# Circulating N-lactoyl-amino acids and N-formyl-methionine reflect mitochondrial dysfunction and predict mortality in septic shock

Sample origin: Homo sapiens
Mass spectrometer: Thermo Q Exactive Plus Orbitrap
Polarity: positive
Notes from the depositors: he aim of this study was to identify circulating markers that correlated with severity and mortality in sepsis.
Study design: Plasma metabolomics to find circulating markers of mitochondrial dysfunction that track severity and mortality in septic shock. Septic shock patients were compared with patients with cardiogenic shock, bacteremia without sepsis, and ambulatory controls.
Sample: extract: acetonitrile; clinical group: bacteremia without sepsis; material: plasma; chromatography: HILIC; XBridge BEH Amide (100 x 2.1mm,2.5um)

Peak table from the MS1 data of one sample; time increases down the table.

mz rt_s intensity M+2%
564.909 369 4.5e5 -
624.930 369 4.1e5 -
469.936 369 3.6e5 -
427.945 369 3.5e5 -
633.955 369 3.5e5 -
821.420 369 3.4e5 -
278.944 369 2.8e5 -
391.997 369 2.8e5 -
104.983 369 2.7e5 -
71.658 369 2.6e5 -
915.404 369 2.2e5 -
710.396 369 1.8e5 -
80.769 369 1.7e5 -
861.921 371 1.0e6 -
773.499 371 8.9e5 -
510.449 371 8.4e5 -
602.922 371 6.5e5 -
269.147 371 6.3e5 -
498.971 371 4.8e5 -
809.440 371 4.8e5 -
187.080 371 4.6e5 -
706.933 371 4.0e5 -
104.957 371 4.0e5 -
862.423 371 3.9e5 -
104.983 371 3.7e5 -
269.031 371 3.4e5 -
308.990 371 2.8e5 -
436.963 371 2.5e5 -
123.003 371 2.4e5 -
108.249 371 2.3e5 -
600.969 371 2.2e5 -
73.551 371 1.7e5 -
476.962 371 1.5e5 -
75.444 372 1.0e6 -
147.022 372 7.3e5 -
838.462 372 7.2e5 -
920.464 372 5.3e5 -
469.448 372 4.8e5 -
973.447 372 4.4e5 -
927.027 372 3.4e5 -
93.667 372 3.1e5 -
457.467 372 3.1e5 -
444.985 372 3.0e5 -
105.582 372 2.9e5 -
766.928 372 2.8e5 -
884.521 372 2.3e5 -
253.974 372 2.0e5 -
720.015 373 1.2e6 -
786.954 373 1.2e6 -
674.456 373 1.1e6 -
849.940 373 1.1e6 -
907.982 373 1.1e6 -
732.498 373 1.1e6 -
972.945 373 1.0e6 -
592.452 373 1.0e6 -
128.958 373 9.5e5 -
785.479 373 9.4e5 -
931.943 373 9.2e5 -
960.964 373 8.7e5 -
826.481 373 8.7e5 -
78.107 373 7.2e5 -
187.007 373 6.7e5 -
645.937 373 6.6e5 -
943.924 373 6.3e5 -
768.439 373 5.9e5 -
742.967 373 5.8e5 -
84.556 373 5.5e5 -
638.513 373 4.7e5 -
481.931 373 4.5e5 -
891.443 373 4.4e5 -
850.441 373 4.4e5 -
563.431 373 4.3e5 -
187.009 373 4.2e5 -
868.957 373 3.9e5 -
436.012 373 3.8e5 -
896.503 373 3.8e5 -
950.961 373 3.7e5 -
186.909 373 3.6e5 -
966.024 373 3.6e5 -
481.428 373 3.5e5 -
555.000 373 3.3e5 -
598.990 373 3.1e5 -
990.488 373 2.8e5 -
459.948 373 2.6e5 -
360.946 373 2.5e5 -
600.018 373 2.3e5 -
660.964 374 1.1e6 -
518.966 374 1.1e6 -
802.018 374 1.0e6 -
896.002 374 1.0e6 -
228.022 374 9.7e5 -
128.949 374 9.5e5 -
633.454 374 9.0e5 -
814.500 374 8.3e5 -
756.459 374 7.7e5 -
867.482 374 7.0e5 -
937.003 374 6.9e5 -
884.022 374 5.6e5 -
292.943 374 5.5e5 -
251.983 374 5.0e5 -
978.003 374 5.0e5 -
949.484 374 4.8e5 -
434.984 374 4.5e5 -
266.611 374 3.9e5 -
944.425 374 2.3e5 -
188.397 374 2.2e5 -
824.970 374 2.2e5 -
505.983 374 1.6e5 -
728.914 375 6.0e5 -
438.916 376 1.1e6 -
504.888 376 1.1e6 -
520.919 376 1.1e6 -
130.958 376 1.0e6 -
422.885 376 8.4e5 -
356.913 376 7.9e5 -
460.924 376 7.3e5 -
545.889 376 5.2e5 -
378.921 376 4.8e5 -
128.960 376 4.5e5 -
451.905 376 4.4e5 -
400.903 376 4.0e5 -
156.042 376 1.8e5 -
140.068 377 1.2e6 -
106.086 377 8.9e5 -
146.118 377 7.5e5 -
160.133 377 7.4e5 -
340.882 377 6.9e5 -
296.918 377 5.9e5 -
281.107 377 4.1e5 -
380.874 377 4.0e5 -
402.882 377 3.9e5 -
208.939 377 2.8e5 -
464.995 379 1.2e6 12
463.016 379 9.5e5 12
486.977 379 6.9e5 14
151.048 379 4.8e5 -
264.119 379 4.5e5 -
349.018 379 4.3e5 -
503.009 379 3.8e5 -
548.978 379 2.9e5 -
568.980 379 2.4e5 -
570.960 379 2.2e5 -
526.970 379 1.7e5 -
241.129 379 1.5e5 -
156.069 379 1.4e5 -
173.128 379 1.3e5 -
343.123 379 1.2e5 -
386.124 379 1.2e5 -
76.076 379 8.2e4 -
163.116 379 5.5e4 -
695.073 380 1.1e6 37
441.034 380 7.1e5 -
717.055 380 6.4e5 42
739.036 380 4.8e5 -
239.064 380 4.4e5 -
214.059 380 3.0e5 -
375.005 380 2.8e5 -
217.155 380 2.5e5 -
741.036 380 1.9e5 -
266.094 380 1.7e5 -
133.061 380 1.7e5 -
203.103 380 1.6e5 -
217.082 380 1.5e5 -
396.987 380 1.5e5 -
268.101 380 1.4e5 -
126.103 380 1.4e5 -
231.066 380 1.3e5 -
78.765 380 1.3e5 -
209.073 380 1.2e5 -
261.077 380 1.2e5 -
289.071 380 1.2e5 -
781.029 380 1.1e5 -
229.050 380 1.0e5 -
259.061 380 9.7e4 -
251.100 380 9.5e4 -
173.092 380 6.4e4 -
392.287 380 5.4e4 -
84.044 381 8.0e5 -
155.043 381 6.6e5 -
122.081 381 4.1e5 -
353.023 381 3.7e5 -
148.060 381 3.3e5 -
165.051 381 3.1e5 -
260.074 381 2.7e5 -
159.113 381 2.5e5 -
152.032 381 2.5e5 -
187.071 381 2.1e5 -
109.060 381 2.1e5 -
271.090 381 1.7e5 -
285.069 381 1.7e5 -
156.070 381 1.7e5 -
113.071 381 1.6e5 -
263.056 381 1.5e5 -
331.111 381 1.5e5 -
197.053 381 1.1e5 -
845.001 381 1.0e5 -
214.032 381 8.7e4 -
154.123 381 8.6e4 -
202.069 381 7.5e4 -
329.005 381 6.9e4 -
